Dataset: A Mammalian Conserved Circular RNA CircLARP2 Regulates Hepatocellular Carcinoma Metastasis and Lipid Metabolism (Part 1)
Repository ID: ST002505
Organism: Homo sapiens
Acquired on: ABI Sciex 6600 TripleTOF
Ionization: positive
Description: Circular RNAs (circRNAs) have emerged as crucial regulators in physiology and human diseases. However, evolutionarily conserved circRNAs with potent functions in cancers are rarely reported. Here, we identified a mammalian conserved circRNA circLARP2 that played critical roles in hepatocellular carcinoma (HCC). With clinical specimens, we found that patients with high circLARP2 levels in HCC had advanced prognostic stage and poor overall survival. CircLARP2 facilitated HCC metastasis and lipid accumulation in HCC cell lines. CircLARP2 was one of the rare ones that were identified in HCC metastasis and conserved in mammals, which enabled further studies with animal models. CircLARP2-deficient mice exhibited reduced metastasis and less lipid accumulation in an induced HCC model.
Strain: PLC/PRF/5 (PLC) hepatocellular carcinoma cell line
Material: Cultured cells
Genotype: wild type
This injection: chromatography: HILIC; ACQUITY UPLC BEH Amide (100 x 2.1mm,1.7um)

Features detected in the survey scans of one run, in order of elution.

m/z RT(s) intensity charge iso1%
798.7104 1079 1.8e7 1 61
857.7336 1079 1.0e7 1 48
920.9004 1079 7.9e6 1 73
906.8845 1079 7.7e6 1 73
1655.5774 1079 7.0e6 1 127
884.7512 1079 4.8e6 1 37
682.6486 1079 4.7e6 1 53
932.9019 1079 4.6e6 - -
962.8530 1079 4.3e6 - -
937.8409 1079 3.1e6 - -
936.8383 1079 2.5e6 - -
849.7708 1079 2.1e6 - -
371.3685 1079 1.9e6 - -
997.8958 1079 1.9e6 - -
793.7626 1079 1.6e7 1 62
1660.5314 1079 6.5e6 1 107
509.4923 1079 5.4e6 1 31
655.5648 1079 5.2e6 - -
803.6661 1079 4.7e6 1 70
879.7746 1079 2.0e6 - -
623.5738 1079 1.7e6 - -
217.8347 1079 1.6e6 - -
1629.5636 1080 3.4e6 1 128
894.8820 1080 3.0e6 - -
1634.5147 1080 3.0e6 1 122
994.8567 1081 1.5e7 1 65
615.5701 1081 1.1e7 1 50
831.7181 1081 2.3e6 - -
968.8407 1081 2.0e6 - -
996.8925 1081 1.8e6 - -
853.7602 1081 1.5e6 - -
695.5749 1082 1.5e7 1 51
874.8221 1082 9.1e6 1 55
900.8380 1082 3.5e6 1 72
621.5592 1082 2.9e6 - -
643.5651 1082 2.7e6 1 53
969.8375 1082 2.5e6 - -
641.5851 1083 4.5e6 1 45
681.5798 1083 2.4e6 - -
953.7918 1084 9.0e6 1 61
979.8070 1084 6.9e6 1 63
1028.9557 1084 5.2e6 1 68
1005.8160 1084 1.8e6 - -
685.6116 1084 2.0e7 1 56
687.6271 1084 1.7e7 1 48
1012.9231 1084 1.5e7 1 73
1016.9556 1084 1.2e7 1 59
1002.9401 1084 9.5e6 1 64
904.8683 1084 5.9e6 1 68
1042.9708 1084 5.8e6 1 95
898.8288 1084 2.0e6 - -
945.8212 1084 2.0e6 1 60
547.4712 1084 1.4e6 - -
603.5697 1085 2.3e7 1 47
855.7760 1085 1.5e7 1 59
1010.9090 1085 1.4e7 1 72
940.8683 1085 1.0e7 1 84
902.8578 1085 8.7e6 1 62
989.8506 1085 8.5e6 1 72
966.8849 1085 8.0e6 1 88
881.7915 1085 7.7e6 1 46
990.9370 1085 6.4e6 1 75
825.8082 1085 6.0e6 1 32
833.7936 1085 5.8e6 - -
976.9234 1085 5.4e6 1 80
274.2735 1085 4.9e6 - -
859.8098 1085 4.6e6 - -
667.6013 1085 4.1e6 - -
949.8555 1085 2.7e6 1 78
964.9196 1085 2.4e6 - -
993.9007 1085 2.0e6 1 81
575.5396 1085 1.5e6 - -
711.6279 1085 1.4e6 - -
885.7862 1086 1.4e7 1 60
927.7762 1086 5.1e6 1 79
923.8407 1086 3.4e6 1 76
549.5235 1086 3.0e6 - -
523.5079 1086 1.9e6 - -
590.5213 1086 1.4e6 - -
829.7607 1087 4.1e6 1 53
563.5020 1087 3.4e6 - -
520.5081 1087 2.9e6 - -
725.6973 1087 2.6e6 - -
807.7792 1087 2.2e6 1 58
550.5270 1087 1.8e6 - -
521.4556 1087 1.4e6 - -
286.2372 1087 1.4e6 - -
901.7594 1087 1.3e6 - -
727.6349 1087 1.5e7 - -
824.8052 1087 1.0e7 - -
1401.3115 1087 8.7e6 1 109
919.8062 1087 3.4e6 1 66
679.6375 1087 2.6e6 - -
1358.2675 1087 2.6e6 1 107
341.3045 1087 2.2e6 - -
327.3042 1087 2.1e6 - -
629.5842 1087 2.0e6 - -
1073.9971 1087 1.8e6 - -
1406.2663 1087 1.7e6 1 100
1015.8644 1087 1.4e6 - -
1047.9817 1088 1.9e7 1 92
657.5806 1088 1.2e7 - -
1380.2490 1088 9.7e6 1 123
217.1947 1088 4.2e6 - -
996.8735 1088 3.9e6 1 72
1088.9565 1088 2.7e6 1 96
664.4562 1088 2.4e6 - -
205.1947 1088 2.1e6 - -
1075.0009 1088 1.9e6 - -
271.2413 1088 1.4e6 - -
722.6797 1089 1.6e7 1 53
243.2103 1089 1.5e7 1 19
914.8522 1089 1.5e7 1 68
257.2259 1089 1.4e7 1 22
215.1791 1089 1.1e7 1 13
259.2416 1089 9.9e6 1 20
970.8566 1089 7.9e6 1 60
229.1946 1089 7.7e6 - -
273.2572 1089 7.3e6 1 21
247.2416 1089 6.8e6 - -
1036.9239 1089 6.4e6 1 68
201.1635 1089 6.2e6 1 21
313.2882 1089 5.2e6 - -
697.5917 1089 5.1e6 1 52
203.1791 1089 5.0e6 - -
219.2103 1089 4.7e6 - -
261.2573 1089 3.5e6 - -
245.2259 1089 3.1e6 - -
1332.2538 1089 2.7e6 - -
299.2729 1089 2.6e6 - -
737.6945 1089 2.5e6 - -
285.2571 1089 2.2e6 - -
221.2259 1089 2.0e6 - -
240.2680 1089 2.0e6 - -
255.2102 1089 2.0e6 - -
1023.8916 1089 1.8e6 - -
207.2103 1089 1.6e6 - -
235.2416 1089 1.5e6 - -
287.2728 1089 1.1e7 - -
893.7921 1089 9.1e6 - -
671.5748 1089 9.1e6 1 51
1354.2343 1089 7.9e6 1 91
728.6385 1089 7.1e6 1 26
1062.9402 1089 6.5e6 1 68
717.5944 1089 1.6e6 - -
748.6953 1090 1.8e7 1 59
1323.2644 1090 1.2e7 1 90
673.6124 1090 9.5e6 1 41
670.6484 1090 8.4e6 1 61
894.8455 1090 7.1e6 1 60
658.5839 1090 5.3e6 - -
268.2992 1090 4.3e6 - -
1306.2350 1090 2.0e6 1 74
593.5479 1090 1.8e6 - -
1428.3280 1090 1.8e6 - -
753.6507 1091 1.3e7 1 66
774.7110 1091 9.9e6 1 61
977.8496 1091 7.8e6 1 68
1328.2197 1091 5.3e6 1 93
675.6005 1091 4.1e6 1 53
842.7640 1091 2.8e6 - -
621.5818 1091 2.5e6 1 48
733.6117 1091 2.4e6 1 65
1022.8897 1091 2.3e6 - -
874.7833 1091 2.1e6 - -
391.2836 1091 1.9e6 - -
998.9113 1091 1.2e7 1 76
951.8332 1091 1.1e7 1 66
647.5968 1091 9.4e6 1 54
779.6661 1091 9.2e6 1 63
925.8174 1091 5.6e6 1 57
619.5644 1091 4.3e6 1 46
990.8866 1091 3.2e6 1 75
589.5183 1091 2.8e6 - -
995.8350 1091 1.6e6 - -
1003.8645 1091 1.6e6 - -
655.5656 1091 1.6e6 - -
852.7959 1091 1.5e6 - -
873.8259 1092 1.4e7 1 75
800.7263 1092 1.1e7 1 50
805.6816 1092 6.7e6 1 53
934.9181 1092 4.0e6 1 85
383.3662 1092 4.0e6 1 26
645.6153 1092 3.8e6 1 28
1026.9384 1092 2.0e6 1 56
716.6327 1092 1.7e6 - -
885.7650 1093 1.1e7 1 54
921.8221 1093 9.3e6 1 68
944.9010 1093 9.2e6 1 62
643.6008 1093 6.0e6 1 53
911.7805 1093 3.9e6 - -
899.8412 1093 3.6e6 1 75
1716.5974 1093 3.6e6 1 105
645.5805 1093 3.0e6 1 58
1711.6383 1093 2.1e6 1 127
1024.9237 1093 1.8e6 1 70
786.5995 1093 1.7e6 1 46
675.6285 1093 1.4e6 - -
683.5956 1093 1.4e6 - -
821.7939 1094 1.3e7 1 57
